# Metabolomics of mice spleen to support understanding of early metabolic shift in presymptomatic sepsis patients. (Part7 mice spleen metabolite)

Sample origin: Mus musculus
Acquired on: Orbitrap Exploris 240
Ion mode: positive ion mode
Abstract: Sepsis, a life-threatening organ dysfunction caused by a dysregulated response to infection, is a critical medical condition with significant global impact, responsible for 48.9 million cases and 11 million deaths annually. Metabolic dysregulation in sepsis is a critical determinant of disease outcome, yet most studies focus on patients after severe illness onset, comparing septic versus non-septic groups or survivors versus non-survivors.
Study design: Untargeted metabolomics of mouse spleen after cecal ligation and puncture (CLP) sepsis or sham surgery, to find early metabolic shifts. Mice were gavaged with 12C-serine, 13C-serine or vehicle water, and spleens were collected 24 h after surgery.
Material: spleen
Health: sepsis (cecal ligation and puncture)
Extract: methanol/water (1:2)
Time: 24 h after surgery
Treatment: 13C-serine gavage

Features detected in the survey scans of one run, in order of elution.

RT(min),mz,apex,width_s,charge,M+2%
5.41,375.235,6.8e5,3,-,-
5.41,388.220,4.2e5,3,-,-
5.42,485.359,1.2e6,3,1,-
5.42,199.108,5.6e5,3,-,-
5.42,336.711,4.1e5,3,-,-
5.42,483.743,4.0e5,3,-,-
5.42,407.229,3.8e5,6,-,-
5.43,472.252,2.6e6,3,1,-
5.43,278.117,1.6e6,3,1,-
5.43,282.142,1.3e6,3,-,-
5.43,326.146,5.4e5,3,-,-
5.43,161.092,3.9e5,3,-,-
5.43,144.065,3.5e5,3,-,-
5.43,548.317,2.9e5,3,3,-
5.44,345.250,1.4e6,3,1,-
5.44,225.087,1.1e6,3,-,-
5.44,583.284,8.7e5,3,-,-
5.44,337.080,8.0e5,3,-,-
5.44,546.987,8.0e5,3,3,-
5.44,393.250,6.8e5,3,-,-
5.44,343.197,5.8e5,3,1,-
5.44,81.033,4.2e5,3,-,-
5.44,820.232,4.0e5,3,2,-
5.44,292.145,3.9e5,3,-,-
5.44,388.255,3.8e5,3,-,-
5.44,113.000,3.5e5,3,-,-
5.45,391.201,1.6e6,3,-,-
5.45,349.659,1.3e6,3,2,-
5.45,495.286,1.2e6,3,2,-
5.45,241.118,1.1e6,3,-,-
5.45,298.115,8.2e5,3,-,-
5.45,235.111,7.7e5,3,-,-
5.45,467.259,6.5e5,3,1,-
5.45,274.091,5.6e5,3,-,-
5.45,253.106,5.0e5,3,-,-
5.45,167.081,3.8e5,3,-,-
5.45,698.310,3.8e5,3,-,-
5.45,747.389,3.7e5,3,-,-
5.45,347.192,3.6e5,3,-,-
5.45,259.129,3.6e5,3,-,-
5.45,819.979,3.2e5,3,2,-
5.45,330.526,3.2e5,3,-,-
5.45,374.198,3.0e5,3,-,-
5.46,338.171,2.5e6,3,1,-
5.46,465.292,1.9e6,3,2,-
5.46,360.701,1.4e6,3,1,16
5.46,318.202,6.4e5,5,-,-
5.46,675.368,4.5e5,2,-,-
5.46,338.187,4.2e5,3,-,-
5.46,403.713,3.2e5,3,2,-
5.46,263.139,3.1e5,3,-,-
5.47,493.644,2.1e6,3,3,-
5.47,288.203,1.1e6,3,-,-
5.47,512.651,7.2e5,3,3,-
5.47,359.228,4.9e5,3,-,-
5.47,739.962,4.4e5,3,2,-
5.47,303.095,3.7e5,3,-,-
5.47,553.815,3.3e5,3,2,-
5.47,148.060,2.9e5,3,-,-
5.49,361.198,2.3e6,3,-,-
5.49,340.198,1.6e6,3,-,-
5.49,386.186,3.5e5,3,-,-
5.50,342.159,1.1e6,3,-,-
5.50,401.287,6.9e5,3,-,-
5.50,612.304,5.7e5,3,2,-
5.50,406.567,3.8e5,3,3,-
5.50,591.305,3.8e5,3,-,-
5.50,419.244,3.4e5,3,-,-
5.50,683.311,3.3e5,3,-,-
5.50,137.046,3.1e5,3,-,-
5.51,320.175,2.2e6,3,-,-
5.51,373.706,2.1e6,3,2,-
5.51,389.690,1.6e6,4,2,-
5.51,199.144,1.4e6,3,-,-
5.51,310.174,1.3e6,3,1,-
5.51,310.140,1.0e6,3,-,-
5.51,746.403,8.3e5,3,1,-
5.51,252.159,7.0e5,5,-,-
5.51,472.949,6.6e5,3,3,-
5.51,775.067,6.5e5,3,3,-
5.51,581.553,6.0e5,3,-,-
5.51,434.280,5.3e5,3,-,-
5.51,708.920,4.6e5,3,2,-
5.51,152.057,3.5e5,3,-,-
5.51,593.354,3.3e5,4,2,-
5.51,355.198,3.1e5,4,-,-
5.51,332.122,2.9e5,3,-,-
5.52,219.134,2.2e6,3,-,-
5.52,354.115,7.2e5,3,-,-
5.52,387.272,7.1e5,3,-,-
5.52,460.925,5.7e5,3,3,-
5.52,303.166,5.4e5,3,-,-
5.52,530.954,5.1e5,3,3,-
5.52,427.254,4.3e5,3,3,-
5.52,778.372,4.3e5,3,1,-
5.52,644.302,4.2e5,3,-,-
5.52,325.148,4.0e5,3,-,-
5.52,133.061,3.4e5,3,-,-
5.53,416.227,3.0e6,3,1,-
5.53,485.188,2.1e6,3,1,-
